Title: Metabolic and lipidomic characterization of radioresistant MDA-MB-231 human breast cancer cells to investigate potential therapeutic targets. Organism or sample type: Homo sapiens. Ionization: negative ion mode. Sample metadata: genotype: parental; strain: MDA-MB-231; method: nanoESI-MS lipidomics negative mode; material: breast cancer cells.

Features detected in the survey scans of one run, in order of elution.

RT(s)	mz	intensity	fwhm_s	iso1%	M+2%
45	883.6	2.9e3	5	66	-
45	579.2	2.5e3	5	-	-
45	616.3	5.5e3	1	-	-
45	560.0	5.0e3	8	-	-
45	582.2	4.7e3	3	-	-
45	580.7	3.7e3	15	-	-
45	819.6	3.5e3	2	-	-
45	1014.4	2.5e3	7	-	-
45	886.3	3.8e3	1	-	-
45	578.8	2.9e3	5	-	-
45	533.7	2.6e3	4	-	-
45	1069.5	2.4e3	7	-	-
46	718.6	5.8e3	7	-	-
46	613.0	4.8e3	7	-	-
46	510.0	3.3e3	8	-	-
46	590.5	3.1e3	3	-	-
46	1090.4	2.7e3	4	-	-
46	836.7	3.9e3	4	-	-
46	551.2	3.8e3	11	-	-
46	508.2	2.7e3	6	-	-
46	732.2	2.6e3	10	-	-
46	512.1	2.4e3	7	-	-
46	1088.7	2.3e3	4	79	-
46	537.9	5.1e3	8	-	-
46	556.5	4.2e3	6	-	-
46	580.9	3.2e3	2	-	-
46	632.6	3.0e3	3	-	-
46	639.8	2.9e3	3	-	-
46	1038.5	2.9e3	9	-	-
46	838.4	2.8e3	4	-	-
46	722.6	2.4e3	3	-	-
46	1089.5	2.4e3	4	-	-
46	807.3	5.9e3	6	-	-
46	612.7	4.2e3	11	-	-
46	759.6	6.1e3	2	-	-
46	790.4	5.8e3	4	-	-
46	748.6	4.8e3	2	-	-
46	864.7	3.9e3	6	-	-
46	557.5	3.4e3	5	-	-
46	819.4	3.2e3	7	-	-
